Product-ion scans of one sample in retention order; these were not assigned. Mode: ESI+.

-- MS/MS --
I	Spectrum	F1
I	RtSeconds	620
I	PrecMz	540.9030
m/z  Rel. Int.
200.953  999
135.005  283
129.985  202
133.986  164
226.947  164
335.223  164
366.191  164
223.052  162
265.955  162
371.166  156
411.240  154
244.987  148
279.155  145
158.965  143
236.138  140
198.977  132
498.273  132
307.956  129
500.434  121
162.942  118
142.954  116
310.942  116
242.979  113
294.940  113
270.917  110
293.183  110
290.965  108
474.434  108

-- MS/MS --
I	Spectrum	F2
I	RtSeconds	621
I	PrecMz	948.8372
m/z  Rel. Int.
226.952  999
472.904  321
294.943  284
619.091  223
540.881  211
547.881  197
440.214  188
536.882  180
430.918  177
200.957  165
362.923  165
404.923  162
608.881  159
609.882  153
544.992  151
599.876  151
265.948  148
608.943  148
158.966  145
227.959  139
474.959  139
815.294  127
265.971  122
469.926  122
336.927  119
389.346  116
498.908  110
654.896  110

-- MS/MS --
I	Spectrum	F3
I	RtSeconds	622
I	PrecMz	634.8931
m/z  Rel. Int.
226.953  999
158.966  290
294.939  186
90.978  113
430.922  79
109.028  50
573.387  50
244.965  45
298.908  44
418.268  44
609.410  44
227.953  44
588.578  44
318.096  43
263.135  42
251.131  41
631.530  40
392.849  39
208.941  38
200.955  38
176.063  37
117.087  36
265.961  36
281.137  36
544.161  35
277.174  34
363.970  33
437.862  33

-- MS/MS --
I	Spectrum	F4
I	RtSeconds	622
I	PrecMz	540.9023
m/z  Rel. Int.
200.952  999
226.953  562
158.965  281
270.976  137
135.003  128
197.969  128
336.924  120
109.097  116
162.947  116
129.989  113
193.081  113
202.958  111
221.974  109
339.163  109
446.323  104
475.302  104
269.086  99
483.336  97
233.147  92
473.299  92
449.187  90
539.274  90
248.972  83
265.955  83
305.217  83
281.004  80
429.194  80
222.900  78

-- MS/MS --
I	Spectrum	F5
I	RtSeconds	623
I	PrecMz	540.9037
m/z  Rel. Int.
200.953  999
135.000  238
270.980  225
158.968  163
202.984  144
336.929  144
202.961  124
129.988  119
231.055  112
283.277  112
313.207  108
226.956  105
539.359  103
233.114  101
525.380  99
122.071  92
263.129  89
265.961  76
339.020  76
316.193  73
361.863  71
538.346  60
539.302  46

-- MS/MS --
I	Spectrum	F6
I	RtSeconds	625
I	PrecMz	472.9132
m/z  Rel. Int.
200.953  999
132.988  148
226.952  146
381.809  137
471.335  134
417.882  130
270.968  121
339.109  116
471.388  116
135.004  112
221.972  110
269.881  105
301.215  103
167.931  99
393.107  99
271.115  94
326.162  94
268.966  92
387.331  92
459.252  92
221.080  85
243.939  85
164.932  83
400.890  83
417.362  83
201.950  81
419.230  81
338.124  78

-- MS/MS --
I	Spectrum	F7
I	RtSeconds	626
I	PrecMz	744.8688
m/z  Rel. Int.
336.931  999
226.952  260
200.953  243
404.918  211
153.052  165
472.898  165
741.079  163
445.252  160
217.080  158
408.891  153
268.943  146
627.564  146
338.944  143
458.144  143
369.891  136
422.381  136
430.911  134
471.181  134
515.899  134
481.025  131
648.795  126
136.117  124
517.451  124
129.988  122
158.968  122
265.969  122
270.974  122
294.946  122

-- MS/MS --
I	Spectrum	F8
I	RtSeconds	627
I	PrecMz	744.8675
m/z  Rel. Int.
226.951  999
472.905  565
336.928  558
401.933  441
200.949  297
404.915  268
158.964  258
227.958  238
129.992  229
407.936  189
469.937  186
265.967  173
406.952  173
610.925  173
610.789  170
540.889  166
541.873  166
343.176  163
537.901  163
339.192  160
609.290  160
242.916  157
568.881  157
472.368  153
279.115  147
352.904  147
598.326  147
541.891  144

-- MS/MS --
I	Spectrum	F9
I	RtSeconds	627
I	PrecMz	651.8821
m/z  Rel. Int.
226.951  999
158.962  439
200.950  321
649.443  294
242.951  230
227.956  226
290.174  209
261.105  203
107.965  199
292.164  199
265.966  196
327.888  189
524.234  189
607.023  186
283.012  179
297.234  179
311.927  179
90.972  175
129.992  175
174.937  172
265.095  172
244.940  169
280.910  169
650.354  169
243.938  165
294.943  165
460.023  165
205.084  162

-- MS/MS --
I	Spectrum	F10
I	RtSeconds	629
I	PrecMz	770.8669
m/z  Rel. Int.
226.951  999
362.928  476
430.914  407
294.939  293
634.877  190
227.958  124
566.898  121
158.963  115
417.137  96
684.809  96
498.882  94
295.132  93
489.894  88
90.976  87
240.976  85
270.986  85
498.915  82
512.351  77
299.059  74
301.218  74
336.931  74
472.897  74
496.187  74
263.132  73
363.931  73
371.196  73
627.892  73
257.133  70

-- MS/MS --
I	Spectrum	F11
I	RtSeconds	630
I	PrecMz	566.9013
m/z  Rel. Int.
226.953  999
158.965  430
227.953  134
295.973  61
134.995  58
264.027  56
330.905  56
360.255  55
296.172  54
267.157  53
240.917  49
292.924  46
227.040  45
217.047  41
250.028  41
296.991  41
434.888  40
564.599  40
181.081  39
364.939  39
435.192  39
281.000  38
327.165  38
364.228  38
564.329  38
565.333  38
228.953  37
564.396  37

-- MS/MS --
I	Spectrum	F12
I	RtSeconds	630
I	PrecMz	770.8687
m/z  Rel. Int.
226.952  999
362.927  488
430.914  267
158.967  199
294.940  157
200.954  125
241.900  97
499.918  95
634.893  88
295.922  83
226.988  80
639.937  80
129.987  78
457.066  78
240.967  76
462.883  73
660.771  73
708.811  73
207.101  71
90.976  70
514.958  69
626.865  69
703.575  69
132.984  67
614.820  67
242.929  66
363.948  66
366.941  66

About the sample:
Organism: Acropora yongei
Acquired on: maXis
Run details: material: coral tissue extract; extract: 70% methanol; method: C18 UPLC, positive ESI, maXis Q-TOF
Data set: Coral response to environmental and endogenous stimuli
